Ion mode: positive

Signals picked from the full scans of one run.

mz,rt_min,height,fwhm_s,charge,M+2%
549.529,17.39,4.1e1,2,-,-
413.281,17.39,3.4e1,6,-,-
518.460,17.39,2.7e1,7,-,-
415.313,17.39,2.5e1,5,-,-
477.420,17.39,2.1e1,9,-,-
551.528,17.39,5.2e1,11,-,-
401.290,17.39,3.8e1,4,-,-
740.709,17.39,2.9e1,3,-,-
756.699,17.39,2.8e1,6,-,-
528.546,17.39,2.8e1,5,-,-
614.555,17.40,5.8e1,8,-,-
522.500,17.40,5.2e1,4,-,-
692.700,17.40,4.8e1,10,-,-
691.514,17.40,4.2e1,9,-,-
639.580,17.40,4.1e1,4,-,-
146.987,17.40,3.9e1,5,-,-
511.500,17.40,3.2e1,11,-,-
653.565,17.40,2.7e1,6,-,-
464.419,17.40,2.0e1,6,-,-
449.382,17.40,1.6e1,4,-,-
647.634,17.41,5.0e1,3,-,-
575.527,17.41,4.5e1,5,-,-
718.705,17.41,3.9e1,4,-,-
663.668,17.41,3.7e1,4,-,-
612.656,17.41,3.3e1,3,-,-
643.589,17.42,5.0e1,6,-,-
599.537,17.42,4.7e1,4,-,-
641.598,17.42,4.0e1,5,-,-
103.960,17.42,2.7e1,9,-,-
149.937,17.42,1.1e1,5,-,-
529.446,17.43,2.7e1,8,-,-
679.477,17.43,1.7e1,4,-,-
656.613,17.44,5.0e1,6,-,-
649.638,17.44,5.0e1,4,-,-
401.299,17.44,3.6e1,8,-,-
730.709,17.44,3.5e1,4,-,-
129.990,17.44,2.5e1,6,-,-
509.476,17.44,2.4e1,4,-,-
555.466,17.44,2.1e1,4,-,-
484.490,17.44,1.9e1,7,-,-
684.627,17.44,5.2e1,10,-,-
539.535,17.44,4.8e1,5,-,-
508.484,17.44,4.3e1,8,-,-
478.427,17.44,2.2e1,5,-,-
495.461,17.44,1.8e1,6,-,-
466.439,17.44,1.6e1,11,-,-
727.672,17.44,1.5e1,5,-,-
600.542,17.45,5.0e1,4,-,-
559.497,17.45,3.8e1,11,-,-
265.966,17.45,3.4e1,8,-,-
583.609,17.45,2.9e1,5,-,-
703.567,17.45,1.9e1,7,-,-
408.369,17.45,1.6e1,4,-,-
686.652,17.46,4.9e1,2,-,-
667.600,17.46,4.9e1,5,-,-
666.703,17.46,4.3e1,4,-,-
701.657,17.46,3.3e1,4,-,-
557.484,17.46,3.3e1,9,-,-
482.470,17.46,2.4e1,4,-,-
111.019,17.46,1.0e1,13,-,-
714.686,17.47,5.1e1,4,-,-
526.536,17.47,4.7e1,16,-,-
496.490,17.47,4.4e1,12,-,-
765.547,17.47,3.6e1,6,-,-
473.369,17.47,2.4e1,4,-,-
707.718,17.47,2.3e1,5,-,-
484.395,17.47,2.2e1,3,-,-
170.096,17.47,1.3e1,3,-,-
549.516,17.48,5.0e1,3,-,-
553.558,17.48,4.7e1,10,-,-
615.562,17.48,4.5e1,4,-,-
520.488,17.48,4.2e1,11,-,-
413.293,17.48,3.8e1,5,-,-
685.641,17.48,3.7e1,9,-,-
530.473,17.48,2.3e1,4,-,-
129.987,17.48,2.2e1,3,-,-
480.444,17.48,2.2e1,6,-,-
533.485,17.49,3.4e1,4,-,-
492.456,17.49,2.6e1,3,-,-
695.494,17.49,1.7e1,5,-,-
124.091,17.49,1.2e1,3,-,-
393.315,17.49,1.1e1,3,-,-
639.665,17.50,3.6e1,5,-,-
728.710,17.50,3.4e1,6,-,-
507.471,17.50,2.7e1,7,-,-
493.453,17.50,2.6e1,4,-,-
715.683,17.50,2.6e1,5,-,-
511.510,17.50,2.2e1,7,-,-
136.026,17.50,1.4e1,5,-,-
710.681,17.50,4.0e1,6,-,-
429.321,17.50,3.3e1,7,-,-
611.646,17.50,3.2e1,4,-,-
415.307,17.50,2.7e1,3,-,-
721.711,17.50,2.4e1,4,-,-
391.292,17.50,2.3e1,6,-,-
473.344,17.50,2.3e1,5,-,-
629.579,17.51,5.2e1,10,-,-
574.541,17.51,5.1e1,3,-,-
573.502,17.51,4.8e1,5,-,-
751.541,17.51,4.8e1,8,-,-
627.569,17.51,3.7e1,4,-,-
535.490,17.51,3.6e1,4,-,-
556.591,17.51,2.8e1,5,-,-
467.439,17.51,1.2e1,6,-,-
623.634,17.52,5.8e1,5,-,-
548.528,17.52,5.2e1,5,-,-
637.633,17.52,4.8e1,5,-,-
534.509,17.52,4.6e1,3,-,-
585.513,17.52,3.9e1,9,-,-
517.443,17.52,2.5e1,5,-,-
543.470,17.52,1.9e1,6,-,-
481.464,17.52,1.6e1,6,-,-
327.259,17.52,1.3e1,6,-,-
702.696,17.53,4.2e1,5,-,-
585.524,17.53,3.7e1,4,-,-
763.517,17.53,2.3e1,3,-,-
504.444,17.53,2.0e1,7,-,-
750.750,17.53,1.7e1,3,-,-
484.395,17.53,1.6e1,7,-,-
419.328,17.53,1.3e1,4,-,-
510.506,17.54,4.6e1,9,-,-
679.660,17.54,4.5e1,4,-,-
532.492,17.54,3.1e1,6,-,-
506.471,17.54,2.9e1,4,-,-
406.346,17.54,2.3e1,4,-,-
103.957,17.54,2.2e1,7,-,-
512.419,17.54,1.4e1,5,-,-
396.347,17.54,1.2e1,5,-,-
560.523,17.55,5.3e1,9,-,-
341.263,17.55,1.9e1,7,-,-
581.575,17.55,5.7e1,3,-,-
595.594,17.55,5.4e1,4,-,-
694.701,17.55,4.4e1,5,-,-
557.482,17.55,3.1e1,4,-,-
393.303,17.55,1.4e1,6,-,-
565.548,17.56,5.7e1,13,-,-
642.600,17.56,5.6e1,4,-,-
587.535,17.56,4.3e1,6,-,-
537.523,17.56,4.2e1,3,-,-
518.469,17.56,3.4e1,4,-,-
304.985,17.56,1.9e1,6,-,-
128.144,17.57,5.6e1,3,-,-
600.550,17.57,4.9e1,5,-,-
687.665,17.57,3.9e1,4,-,-
313.241,17.57,3.4e1,5,-,-
558.500,17.57,3.0e1,5,-,-
699.644,17.57,3.0e1,8,-,-
167.156,17.57,2.7e1,2,-,-
719.569,17.57,1.6e1,3,-,-
661.642,17.58,4.8e1,6,-,-
357.266,17.58,4.3e1,5,-,-
509.486,17.58,3.1e1,6,-,-
102.131,17.59,5.7e1,6,-,-
517.435,17.59,3.4e1,6,-,-
569.591,17.59,3.0e1,6,-,-
385.297,17.59,3.0e1,2,-,-
470.470,17.59,1.5e1,4,-,-
716.685,17.60,5.3e1,5,-,-
640.694,17.60,2.2e1,4,-,-
124.087,17.60,1.2e1,6,-,-
617.587,17.61,4.9e1,4,-,-
685.441,17.61,3.2e1,5,-,-
129.994,17.61,3.1e1,5,-,-
371.279,17.61,3.1e1,7,-,-
406.335,17.61,3.0e1,4,-,-
506.456,17.61,2.4e1,4,-,-
145.981,17.61,2.4e1,4,-,-
737.546,17.61,1.7e1,5,-,-
147.988,17.61,1.5e1,4,-,-
463.403,17.61,1.3e1,6,-,-
708.682,17.61,4.6e1,5,-,-
751.535,17.61,4.3e1,5,-,-
141.140,17.61,3.9e1,3,-,-
744.709,17.61,3.1e1,6,-,-
585.493,17.61,3.1e1,4,-,-
197.981,17.61,1.7e1,3,-,-
656.615,17.62,5.0e1,5,-,-
598.638,17.62,3.8e1,3,-,-
541.548,17.62,2.8e1,4,-,-
510.499,17.63,4.2e1,4,-,-
570.593,17.63,3.0e1,4,-,-
507.478,17.63,2.6e1,3,-,-
525.515,17.63,2.3e1,3,-,-
466.438,17.63,1.6e1,5,-,-
686.652,17.64,5.6e1,9,-,-
629.578,17.64,5.4e1,10,-,-
601.548,17.64,5.1e1,6,-,-
430.922,17.64,4.3e1,8,-,-
217.108,17.64,3.0e1,3,-,-
553.557,17.65,4.1e1,3,-,-
653.561,17.65,2.4e1,5,-,-
747.563,17.65,2.0e1,3,-,-
796.758,17.65,1.4e1,4,-,-
531.473,17.66,2.9e1,6,-,-
401.946,17.66,2.2e1,9,-,-
265.966,17.66,5.8e1,8,-,-
595.593,17.66,5.3e1,4,-,-
524.511,17.67,5.8e1,7,-,-
658.622,17.67,5.8e1,3,-,-
338.352,17.67,4.9e1,5,-,-
545.482,17.67,3.4e1,6,-,-
584.618,17.67,3.3e1,6,-,-
756.739,17.67,2.3e1,5,-,-
524.523,17.68,5.3e1,11,-,-
684.630,17.68,5.1e1,9,-,-
549.522,17.68,4.8e1,3,-,-
663.666,17.68,4.2e1,5,-,-
599.515,17.68,4.1e1,4,-,-
573.519,17.68,3.9e1,11,-,-
129.989,17.68,3.6e1,9,-,-
639.576,17.68,3.6e1,5,-,-
520.479,17.68,3.5e1,4,-,-
512.527,17.68,3.5e1,6,-,-
597.512,17.68,3.0e1,5,-,-
496.487,17.68,2.6e1,5,-,-
756.724,17.68,2.4e1,6,-,-
487.371,17.68,2.4e1,6,-,-
516.450,17.68,1.5e1,4,-,-
574.531,17.69,5.6e1,9,-,-
645.602,17.69,5.5e1,10,-,-
679.691,17.69,4.0e1,7,-,-
532.482,17.69,3.5e1,5,-,-
600.542,17.70,4.6e1,10,-,-
551.539,17.70,4.5e1,4,-,-
720.722,17.70,4.3e1,3,-,-
670.628,17.70,4.2e1,11,-,-
665.684,17.70,3.8e1,6,-,-
724.672,17.70,2.8e1,3,-,-
362.936,17.70,2.8e1,6,-,-
555.583,17.70,2.7e1,4,-,-
763.548,17.70,2.7e1,6,-,-
518.475,17.70,2.7e1,7,-,-
612.668,17.70,2.6e1,4,-,-
637.643,17.71,5.6e1,3,-,-
534.506,17.71,4.7e1,11,-,-
535.495,17.71,4.6e1,7,-,-
671.628,17.71,4.1e1,11,-,-
430.916,17.71,2.4e1,4,-,-
136.023,17.71,1.3e1,6,-,-
786.773,17.71,1.1e1,5,-,-
560.526,17.72,5.2e1,4,-,-
685.641,17.72,3.9e1,12,-,-
503.442,17.72,2.4e1,3,-,-
708.510,17.72,2.3e1,6,-,-
498.505,17.72,2.3e1,7,-,-
481.451,17.72,1.7e1,6,-,-
575.533,17.72,5.4e1,10,-,-
623.632,17.72,5.0e1,6,-,-
698.661,17.72,4.1e1,6,-,-
714.694,17.72,3.7e1,3,-,-
585.512,17.72,3.3e1,7,-,-
733.726,17.72,3.0e1,5,-,-
469.937,17.72,2.2e1,3,-,-
764.524,17.72,2.2e1,4,-,-
468.464,17.72,1.9e1,2,-,-
719.736,17.72,1.7e1,4,-,-
718.721,17.73,4.4e1,4,-,-
537.515,17.73,4.3e1,12,-,-
533.496,17.73,3.1e1,5,-,-
511.500,17.73,2.7e1,6,-,-
480.453,17.73,2.6e1,9,-,-
478.426,17.73,1.5e1,3,-,-
601.537,17.74,5.7e1,5,-,-
549.517,17.74,5.1e1,6,-,-
657.615,17.74,4.7e1,10,-,-
521.485,17.74,3.2e1,23,-,-
477.419,17.74,2.3e1,7,-,-
567.569,17.75,4.9e1,5,-,-
561.515,17.75,4.9e1,4,-,-
265.969,17.75,3.9e1,3,-,-
505.444,17.75,3.7e1,4,-,-
520.489,17.75,3.6e1,6,-,-
715.675,17.75,3.1e1,6,-,-
727.677,17.75,2.3e1,4,-,-
526.536,17.76,5.3e1,4,-,-
560.511,17.76,5.2e1,8,-,-
559.497,17.76,4.0e1,7,-,-
563.529,17.77,5.6e1,14,-,-
706.708,17.77,5.5e1,10,-,-
546.500,17.77,4.9e1,9,-,-
525.517,17.77,4.8e1,3,-,-
429.325,17.77,3.2e1,3,-,-
413.268,17.77,3.0e1,6,-,-
497.478,17.77,3.0e1,6,-,-
541.568,17.77,2.5e1,3,-,-
599.532,17.77,5.7e1,6,-,-
534.501,17.77,4.8e1,4,-,-
357.263,17.77,4.1e1,9,-,-
677.665,17.77,4.0e1,3,-,-
627.558,17.77,3.9e1,4,-,-
639.663,17.77,3.6e1,3,-,-
519.460,17.77,3.5e1,4,-,-
528.431,17.77,2.5e1,6,-,-
765.541,17.77,2.4e1,4,-,-
738.688,17.77,2.3e1,5,-,-
510.506,17.78,3.9e1,3,-,-
661.632,17.79,5.3e1,4,-,-
532.481,17.79,4.8e1,3,-,-
487.833,17.80,3.7e1,4,-,-
244.887,17.83,4.0e1,3,-,-
178.994,17.83,3.1e1,4,-,-
183.969,17.83,5.3e1,2,-,-
158.003,17.84,3.6e1,4,-,-
240.892,17.84,3.6e1,4,-,-
211.896,17.85,1.5e1,4,-,-
513.676,17.85,9.1e0,3,-,-
110.520,17.86,2.3e1,3,-,-
370.835,17.87,5.4e1,3,-,-
212.890,17.87,2.7e1,6,-,-
354.838,17.88,4.1e1,5,-,-
286.891,17.88,2.9e1,4,-,-
341.815,17.88,5.9e1,4,-,-
253.914,17.88,5.3e1,4,-,-
171.996,17.88,3.6e1,4,-,-
139.924,17.88,1.7e1,4,-,-
102.033,17.88,8.1e0,5,-,-
293.863,17.89,3.9e1,5,-,-
264.837,17.89,1.6e1,3,-,-
199.985,17.90,5.0e1,3,-,-
370.840,17.90,3.3e1,3,-,-
201.980,17.90,2.3e1,5,-,-
109.973,17.90,2.0e1,2,-,-
140.996,17.90,1.8e1,3,-,-
412.753,17.90,1.6e1,4,-,-
170.974,17.90,1.2e1,4,-,-
102.093,17.90,1.1e1,5,-,-
535.691,17.90,9.1e0,3,-,-
187.964,17.91,1.8e1,5,-,-
358.818,17.92,4.0e1,4,-,-
146.976,17.92,2.0e1,4,-,-
291.870,17.92,1.9e1,5,-,-
375.797,17.92,1.3e1,4,-,-
346.800,17.92,1.0e1,6,-,-
156.967,17.93,4.2e1,8,-,-
239.897,17.93,3.6e1,3,-,-
127.968,17.93,1.6e1,5,-,-
156.971,17.94,4.6e1,11,-,-
126.967,17.94,3.6e1,4,-,-
136.465,17.94,1.3e1,3,-,-
163.995,17.94,1.9e1,7,-,-
158.007,17.94,1.7e1,5,-,-
110.522,17.95,4.1e1,14,-,-
271.894,17.95,2.4e1,7,-,-
527.716,17.95,1.2e1,3,-,-
471.766,17.95,1.2e1,5,-,-
130.012,17.95,1.1e1,5,-,-
259.890,17.96,4.8e1,5,-,-
117.938,17.96,2.5e1,20,-,-
180.991,17.96,1.7e1,7,-,-
318.792,17.96,1.6e1,6,-,-
185.990,17.97,3.1e1,5,-,-
144.982,17.97,2.9e1,8,-,-
480.728,17.98,2.6e1,2,-,-
199.990,17.98,2.5e1,7,-,-
124.956,17.98,1.9e1,2,-,-
208.423,17.98,1.4e1,5,-,-
108.967,17.98,1.0e1,6,-,-
131.934,17.99,2.7e1,4,-,-
318.797,17.99,2.4e1,5,1,-
201.012,17.99,5.3e1,4,-,-
512.823,17.99,5.1e1,6,-,-
140.963,17.99,2.5e1,6,-,-
138.996,17.99,2.1e1,6,-,-
301.899,17.99,1.9e1,7,-,-
176.977,17.99,1.7e1,6,-,-
136.461,17.99,1.4e1,4,-,-
185.924,17.99,1.2e1,4,-,-
449.819,17.99,1.1e1,5,-,-
100.014,17.99,1.0e1,4,-,-
391.787,17.99,8.1e0,3,-,-
169.978,18.00,5.3e1,4,-,-
148.472,18.00,1.4e1,3,-,-
286.898,18.00,9.1e0,9,-,-
525.707,18.01,2.1e1,9,-,-
109.023,18.01,1.9e1,8,-,-
454.782,18.01,1.6e1,4,-,-
125.472,18.01,1.3e1,6,-,-
288.892,18.02,1.8e1,5,-,-
264.875,18.03,1.3e1,7,-,-
125.969,18.03,1.3e1,4,-,-
102.020,18.03,1.0e1,4,-,-
111.521,18.04,1.2e1,6,-,-
113.020,18.05,1.1e1,3,-,-
131.975,18.05,2.4e1,19,-,-
274.888,18.05,1.1e1,4,-,-
145.933,18.06,3.3e1,4,-,-
127.459,18.06,1.9e1,11,-,-
109.027,18.06,1.3e1,3,-,-
217.867,18.07,2.6e1,5,-,-
126.966,18.07,2.3e1,4,-,-
102.012,18.07,1.0e1,4,-,-
102.096,18.07,7.1e0,3,-,-
597.657,18.08,1.9e1,11,-,-
124.961,18.08,1.3e1,3,-,-
156.972,18.09,3.0e1,7,-,-
285.894,18.09,2.3e1,7,-,-
218.868,18.09,1.7e1,8,-,-
129.963,18.09,1.6e1,4,-,-
509.724,18.10,2.7e1,4,-,-
330.797,18.10,7.1e0,4,-,-
